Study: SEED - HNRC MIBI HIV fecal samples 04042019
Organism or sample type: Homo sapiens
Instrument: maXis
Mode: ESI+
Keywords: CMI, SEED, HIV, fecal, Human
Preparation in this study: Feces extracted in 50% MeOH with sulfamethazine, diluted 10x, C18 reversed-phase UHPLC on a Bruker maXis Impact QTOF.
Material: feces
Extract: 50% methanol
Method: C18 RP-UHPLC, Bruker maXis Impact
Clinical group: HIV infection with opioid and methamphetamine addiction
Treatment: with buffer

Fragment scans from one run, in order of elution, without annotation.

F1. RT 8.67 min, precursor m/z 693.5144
<mzs>693.5154 355.2722 690.4510 690.9510 177.1162 247.2523 133.0899 691.4549</mzs>
<intensities>999 147 73 70 65 53 46 46</intensities>

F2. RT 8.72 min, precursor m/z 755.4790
<mzs>755.4805 102.0699 89.0624 133.0906 186.1310 184.8969 117.0956 144.0818 277.2236 753.5015</mzs>
<intensities>999 93 74 71 54 49 48 48 47 45</intensities>

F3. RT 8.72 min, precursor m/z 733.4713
<mzs>733.4653 133.0904 277.2253 233.1962 377.2305 117.0950 731.4830 166.0939 355.2209 730.4378</mzs>
<intensities>999 82 52 42 35 32 32 23 22 22</intensities>

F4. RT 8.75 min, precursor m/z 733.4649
<mzs>733.4670 133.0897 730.9947 117.0942 703.4464 184.8960 731.4835</mzs>
<intensities>999 64 43 37 37 33 27</intensities>

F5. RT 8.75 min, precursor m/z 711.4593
<mzs>711.4526 233.2019 709.4819 165.0992 277.2289 681.9548 124.0860 399.2506 333.2145 278.2368</mzs>
<intensities>999 33 28 26 24 22 20 19 18 18</intensities>

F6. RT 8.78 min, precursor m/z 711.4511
<mzs>711.4505 133.0923 233.1985 709.4441 708.9813 407.2186 381.3042 451.2487 277.2244 355.7258</mzs>
<intensities>999 66 51 32 32 29 25 24 24 22</intensities>

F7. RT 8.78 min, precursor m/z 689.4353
<mzs>689.4372 121.0680 659.4272 277.2250 233.1984 311.1964 686.4700 686.9653 289.1765 133.0922</mzs>
<intensities>999 27 23 22 21 16 15 15 11 11</intensities>

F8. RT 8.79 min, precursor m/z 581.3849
<mzs>581.3849 579.3763 184.8981</mzs>
<intensities>999 24 15</intensities>

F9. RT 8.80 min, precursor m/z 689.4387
<mzs>689.4388 633.1776 686.9680 277.2261 311.1907 652.3965 121.0673 282.1870 147.0830 233.1995</mzs>
<intensities>999 23 20 19 16 14 14 14 13 12</intensities>

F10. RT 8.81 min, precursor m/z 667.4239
<mzs>667.4239 233.1978 121.0683 277.2272 451.2376 333.2072 407.2172 664.9487 664.4625 147.0853</mzs>
<intensities>999 27 24 17 16 15 14 13 13 11</intensities>

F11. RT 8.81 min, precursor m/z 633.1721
<mzs>633.1701 357.0794 356.0816 355.0812 223.0735 282.0605 358.0788 283.0566 267.0099 343.0330</mzs>
<intensities>999 165 86 79 69 59 53 50 49 41</intensities>

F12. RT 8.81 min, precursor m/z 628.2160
<mzs>625.4133 355.0814 626.4178 223.0709 281.0610 267.0087 356.0818 299.0698 285.0169 371.1152</mzs>
<intensities>999 451 387 264 181 170 152 136 95 93</intensities>

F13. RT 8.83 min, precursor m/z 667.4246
<mzs>667.4242 233.1986 121.0704 277.2264 665.4457 165.0977 89.0635 184.8943 234.2035 664.4398</mzs>
<intensities>999 48 24 20 18 17 14 13 12 11</intensities>

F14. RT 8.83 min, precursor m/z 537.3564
<mzs>537.3564 282.2841 299.3138 287.1644 256.2659 283.2848</mzs>
<intensities>999 29 19 18 16 15</intensities>

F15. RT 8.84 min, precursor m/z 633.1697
<mzs>633.1718 233.1979 357.0807 121.0708 630.8867 355.0847 333.2082 277.2220 630.3917 283.0625</mzs>
<intensities>999 203 180 156 119 85 81 78 78 70</intensities>

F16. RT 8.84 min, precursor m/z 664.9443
<mzs>233.2004 661.4277 278.2374 133.0879 121.0700 277.2256</mzs>
<intensities>999 764 590 570 557 510</intensities>

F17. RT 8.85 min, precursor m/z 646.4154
<mzs>646.4127 233.1985 147.0863 333.2092 184.8932 277.2260 311.1906 615.9062 407.2180 642.9335</mzs>
<intensities>999 75 51 46 38 35 35 27 26 21</intensities>

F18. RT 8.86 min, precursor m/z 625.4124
<mzs>622.0485 623.3960 623.8974 623.0516 625.4124 540.0236 558.0342 478.0040 393.9844 476.0073</mzs>
<intensities>999 707 499 226 212 132 41 40 25 24</intensities>

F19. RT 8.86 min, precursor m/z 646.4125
<mzs>646.4127 233.1960 242.8540 184.8945 346.7960 355.2725 177.1204 271.1621 163.1173</mzs>
<intensities>999 127 109 87 84 84 83 81 73</intensities>

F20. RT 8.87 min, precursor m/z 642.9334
<mzs>121.0698 184.8964 640.4404 407.2212 355.2753 639.4220</mzs>
<intensities>999 948 938 856 836 805</intensities>

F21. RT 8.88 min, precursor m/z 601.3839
<mzs>601.3821 121.0685 233.1967 277.2239 463.2912 147.0870 184.8968 451.2443 598.4139 123.0894</mzs>
<intensities>999 14 13 9 9 9 8 7 6 6</intensities>

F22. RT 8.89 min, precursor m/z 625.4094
<mzs>622.0479 623.0508 625.4123 623.3962 623.8971 540.0243 478.0045 558.0337 393.9816 456.0021</mzs>
<intensities>999 246 238 177 131 113 58 44 38 28</intensities>

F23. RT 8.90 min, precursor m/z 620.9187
<mzs>540.0226 478.0015 558.0333 393.9825 476.0070 456.0016 413.9910 541.0233 415.9839 331.9624</mzs>
<intensities>999 320 275 192 184 121 118 105 80 73</intensities>

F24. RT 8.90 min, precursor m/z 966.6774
<mzs>966.6797 133.0892 254.2212 962.6614 277.2252 342.7834 255.2281 945.6877 763.5292</mzs>
<intensities>999 26 24 15 15 11 10 10 9</intensities>

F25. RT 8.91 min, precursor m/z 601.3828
<mzs>601.3817 233.1978 121.0687 147.0868 407.2201 277.2283 465.2256 271.1568 162.9130</mzs>
<intensities>999 17 17 14 9 8 8 7 7</intensities>

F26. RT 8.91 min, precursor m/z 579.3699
<mzs>579.3692 233.1974 463.2872 277.2234 576.4044 119.0886 577.3953 133.0883 451.2505 177.1183</mzs>
<intensities>999 23 8 8 8 7 7 7 7 7</intensities>

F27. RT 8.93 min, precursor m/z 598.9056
<mzs>284.8204 184.8953</mzs>
<intensities>999 789</intensities>

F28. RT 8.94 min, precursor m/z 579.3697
<mzs>579.3695 184.8946 277.2255 233.2001 121.0680 234.2028 165.0962 134.0963 133.0922 185.8970</mzs>
<intensities>999 22 15 15 15 11 11 11 10 9</intensities>

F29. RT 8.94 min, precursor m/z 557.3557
<mzs>557.3558 121.0694 242.8546 184.8919 233.1992 357.0815 284.8225</mzs>
<intensities>999 19 14 13 13 12 12</intensities>

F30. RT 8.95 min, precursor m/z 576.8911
<mzs>233.1991 147.0848 277.2234 447.2704</mzs>
<intensities>999 859 789 769</intensities>
